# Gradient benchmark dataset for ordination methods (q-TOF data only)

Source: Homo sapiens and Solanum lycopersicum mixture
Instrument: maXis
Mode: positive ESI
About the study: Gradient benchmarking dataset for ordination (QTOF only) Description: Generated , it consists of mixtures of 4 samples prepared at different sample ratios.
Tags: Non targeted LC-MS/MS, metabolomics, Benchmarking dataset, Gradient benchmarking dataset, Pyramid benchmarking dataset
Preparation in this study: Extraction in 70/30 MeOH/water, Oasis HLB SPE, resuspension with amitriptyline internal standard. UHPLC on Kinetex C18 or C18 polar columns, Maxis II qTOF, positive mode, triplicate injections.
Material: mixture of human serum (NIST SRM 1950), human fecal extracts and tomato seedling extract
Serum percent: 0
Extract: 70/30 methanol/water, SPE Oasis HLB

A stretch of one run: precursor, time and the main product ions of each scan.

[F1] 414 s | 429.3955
91.0500;403
105.0696;665
119.0828;524
147.1154;774
149.0959;10000
150.0991;1327
151.0746;875
163.0813;460
189.1205;403
191.1093;528
255.2061;1049
273.2245;649
358.2444;520

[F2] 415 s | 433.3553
147.1154;1116
159.1177;804
161.1311;1630
173.1303;1018
255.2096;10000
256.2121;2181
273.2208;7949
274.2247;1232
357.2794;660
415.3169;865

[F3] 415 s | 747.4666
119.0835;716
121.1014;495
123.1169;435
147.1162;529
149.1323;718
161.1319;830
175.1457;516
219.1744;417
229.1567;503
235.1663;405
243.2062;632
247.2031;457
251.1250;816
261.1883;453
291.2239;552
319.2240;710
335.2556;694
339.2660;3495
357.2767;10000
358.2815;2543
375.2892;1314
449.2552;451
469.2013;2556
470.2022;498
519.2151;409
519.2911;5617
520.2967;1448

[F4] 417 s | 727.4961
93.0717;2623
105.0671;2681
109.0994;3516
123.0190;2565
129.0899;2421
149.1328;2392
155.0984;3143
175.1086;2364
184.0689;3431
185.0844;3083
193.0947;2565
194.1448;2392
211.1359;2882
262.1084;2392
267.1686;2681
279.1608;2826
310.1524;2651
313.2672;4066
335.1878;2651
335.2612;5507
353.1935;2537
361.2697;5362
389.2233;4207
391.2455;3545
449.2592;3171
467.3694;10000
481.2115;2768
491.2713;3027

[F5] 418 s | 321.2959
91.0553;4363
93.0687;3684
95.0830;5161
105.0682;5469
107.0843;2961
109.0988;2399
113.0602;1322
119.0842;4475
121.0989;5503
131.0847;4683
133.0995;6230
135.1164;10000
145.0999;5562
146.1043;1826
147.1172;6177
149.1306;2961
159.1158;4888
161.1305;2367
163.1455;2908
173.1309;2581
175.1437;2739
187.1457;1831
189.1631;3599
203.1790;2012
217.1909;1603
245.2250;2664
247.2433;2203
285.2597;2181

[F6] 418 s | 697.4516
361.2702;10000
362.2729;1560
639.4060;443

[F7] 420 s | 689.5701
351.2487;10000
352.2513;2107
353.2594;419
359.2515;1096
360.2548;453
361.2683;5952
362.2721;938
363.2478;1246

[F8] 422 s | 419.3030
108.0440;1554
109.1011;558
122.0603;509
134.0560;545
135.1149;821
136.0373;10000
152.0334;4413
153.0386;850
154.0467;1953
180.0294;844
190.0492;597
204.0643;1207
218.0807;1464
222.0776;828
232.0956;1207
236.0885;1440
246.1158;753
250.1104;740
260.1290;701
278.1418;766
292.1513;549
317.2466;759
320.1864;558
339.2195;1454
357.2303;1068
359.2547;2035
360.2564;607
400.2811;1464

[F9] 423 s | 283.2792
79.0534;936
81.0688;800
91.0536;2112
93.0687;6875
95.0846;5991
97.0631;3037
97.1002;2303
105.0695;1270
107.0847;10000
109.0999;4031
111.0783;3130
111.1157;1171
115.0702;530
121.0999;7207
122.1035;537
123.1160;699
125.0944;1470
135.1156;6411
136.1181;1497
139.1105;2156
149.1317;2971
153.1252;1102
163.1472;2493
177.1611;1214
181.1568;686
191.1779;1337
205.1983;789
247.2428;1316

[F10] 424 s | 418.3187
108.0437;1290
110.0598;668
121.1009;501
134.0225;512
135.1167;546
136.0388;10000
137.0401;834
149.1315;748
152.0328;3635
154.0496;1833
164.0325;435
180.0270;1161
204.0616;1064
208.0604;489
218.0807;1584
222.0740;1088
232.0964;1295
236.0896;932
246.1111;1155
250.1071;1082
260.1239;548
264.1237;694
274.1432;502
278.1400;549
292.1554;520
306.1670;489
334.1977;519
400.2838;1038

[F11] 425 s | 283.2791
79.0531;899
81.0686;1433
91.0530;2644
93.0685;6455
95.0845;8149
97.0636;5103
97.0996;3682
105.0681;1168
107.0846;10000
108.0888;736
109.1000;5464
111.0795;3562
111.1160;1047
121.0998;8193
122.1051;757
123.1153;1279
125.0947;2051
135.1157;8794
136.1205;1138
139.1104;2267
149.1312;5176
150.1356;811
153.1261;1068
163.1463;1470
177.1624;1787
181.1581;854
191.1782;1890
247.2413;955

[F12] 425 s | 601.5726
97.1000;654
109.1001;635
121.1000;1034
125.0948;952
135.1156;1813
139.1105;1610
143.1053;620
149.1315;2081
153.1265;1743
157.1215;674
163.1471;1835
167.1422;1580
171.1372;696
177.1629;1677
181.1579;1572
185.1525;894
191.1786;1367
195.1735;1476
199.1684;924
209.1893;1098
213.1841;956
227.1996;742
247.2408;7822
248.2444;1514
265.2513;10000
266.2548;1908
283.2619;6392
284.2650;1290

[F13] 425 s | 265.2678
77.0368;1132
79.0539;864
81.0691;2484
91.0531;2532
93.0693;9331
94.0694;906
95.0844;8354
97.0634;1418
97.1009;2330
107.0843;8340
108.0874;1494
109.1007;8604
111.0794;2561
111.1144;1122
121.1002;10000
122.1037;1155
123.1147;1423
125.0943;2583
135.1159;7451
136.1190;934
137.1322;1024
139.1102;1606
149.1318;4341
163.1481;2993
177.1626;1620
191.1853;911
247.2427;3335
248.2451;1057

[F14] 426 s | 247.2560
77.0348;607
79.0539;780
81.0709;580
91.0548;4175
93.0693;10000
94.0714;690
95.0832;3547
97.1034;614
105.0697;2271
107.0834;7969
109.0990;4583
119.0866;711
121.1000;7568
123.1197;1249
133.1024;752
135.1164;8794
147.1178;1208
149.1324;2539
150.1373;1284
163.1483;2216
164.0354;642
164.1573;600
177.1664;2561
191.1752;1070

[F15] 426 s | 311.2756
81.0704;1191
91.0536;419
93.0686;1523
95.0845;10000
107.0840;2164
109.1004;4043
110.1043;554
121.0997;2649
123.1176;608
135.1160;1772

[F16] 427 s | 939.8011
339.2191;1172
357.2292;4724
358.2339;829
375.2402;2002
639.4823;10000
640.4854;3816
641.4894;843

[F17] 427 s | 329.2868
79.0552;723
81.0688;1763
91.0514;1895
93.0672;2397
95.0841;10000
96.0877;587
97.0989;493
107.0848;2991
109.1004;6992
121.1010;4741
123.1152;823
135.1163;2102
149.1307;964
240.2692;877
251.2370;513

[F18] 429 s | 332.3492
91.0538;4539
96.0894;558
119.0816;849
240.2673;10000
241.2691;1700

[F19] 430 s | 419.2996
98.9854;891
107.0449;476
109.0649;575
121.0989;504
125.0196;703
136.0366;1117
137.0579;10000
138.0609;1570
155.0065;2008
163.0754;717
165.0893;4000
173.1306;646
177.0895;2225
177.1266;476
179.1049;519
183.0433;1420
187.1174;900
190.0948;500
203.0255;514
203.1061;1000
203.1416;476
205.1210;1367
317.2444;1599
339.2282;660
357.1970;537
359.2552;689
417.2591;467
417.3349;523

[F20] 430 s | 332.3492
91.0527;3845
119.0846;917
240.2681;10000
241.2701;1414

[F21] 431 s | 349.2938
123.0794;1183
135.0795;516
179.1417;10000
180.1459;1331

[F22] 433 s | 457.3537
115.0374;1637
119.0811;1593
127.0197;1521
134.1031;1420
137.0971;2564
145.1013;1159
150.1425;1290
158.0331;1275
165.0901;7970
175.1515;1839
177.0868;1593
187.1448;1478
190.1681;1232
197.0512;1318
209.0785;1666
233.1898;1217
269.1036;1507
271.1962;1318
295.1863;1406
296.2008;1188
313.2750;1580
321.2717;10000
322.2759;3203
339.2247;1304
371.2161;1203
385.2754;1130
399.2345;1448
455.3329;8578

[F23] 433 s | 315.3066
79.0527;2318
81.0684;1925
82.0735;755
91.0542;1064
93.0702;3621
95.0849;10000
96.0861;596
97.0643;464
97.0996;1714
107.0836;3267
109.1002;9751
110.0971;706
121.0722;479
121.0997;6230
122.1074;721
123.1165;1891
135.1164;3835
137.1342;411
149.1303;1136
163.1448;819
261.2662;767
279.2700;668

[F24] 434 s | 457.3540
97.1033;616
105.0703;666
109.1002;1081
115.0367;1289
120.0873;553
121.0987;522
133.1066;622
135.1175;1207
137.1337;717
149.0927;534
163.1475;1163
165.0895;3183
173.1341;842
177.1588;541
191.9700;572
195.1305;635
199.1100;534
199.1494;779
205.1586;761
242.0234;622
253.1950;1220
271.2032;1616
295.2034;641
313.2710;641
321.2785;1308
324.9219;591
441.1956;541
455.3316;10000

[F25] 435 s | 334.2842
91.0533;4272
98.9741;690
119.0845;1456
240.2668;10000
241.2696;2069
295.1902;961
332.3304;4128

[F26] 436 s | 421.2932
98.9832;2900
100.9882;682
109.1025;671
129.0168;467
133.0948;543
147.0442;513
155.0099;10000
156.0157;601
183.0397;6914
203.0139;461
243.0853;560
271.2040;473
295.1377;1570
295.2017;659
339.2159;986
351.1849;537
359.2459;665
373.2132;1108
419.2748;7476

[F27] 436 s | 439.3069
95.0857;840
98.9827;5649
109.1019;844
127.0132;1351
151.1438;444
155.0087;10000
156.0101;489
165.0907;426
183.0405;6157
184.0488;914
201.0523;1270
239.2353;818
313.2729;9604
314.2732;2439
315.2782;555
380.2939;466
437.2040;489

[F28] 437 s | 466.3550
165.0904;474
294.3143;10000
295.3180;2468
312.3228;1864
313.3266;515
392.2918;640
448.3100;445

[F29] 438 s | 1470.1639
120.0790;3181
133.0614;2468
202.0842;1432
244.1088;1323
254.1105;3733
263.0995;2773
267.1463;2278
272.1236;2074
280.1280;10000
281.1299;1724
284.1957;1005
295.1419;2144
331.1418;1056
365.1441;2068
425.1787;1565
427.1932;2163
455.1895;2360
469.1974;1545
484.2099;1202
512.2111;1304
544.3598;1183
590.2698;1571
643.4099;1126
657.4279;1254
659.2787;2888
806.3569;1202
938.3812;1088
1154.4818;1171

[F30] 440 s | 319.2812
89.0488;411
91.0555;475
93.0678;649
95.0481;4302
95.0830;630
97.0650;407
105.0682;1476
107.0808;471
113.0583;10000
114.0599;1472
119.0855;896
121.0635;695
121.1002;974
127.0739;558
131.0870;484
133.1010;873
135.1171;878
139.0756;745
144.0927;498
145.0989;964
147.1136;960
149.1056;448
157.1013;402
159.1160;484
161.1291;439
165.0908;4695
185.1312;654
201.1647;489
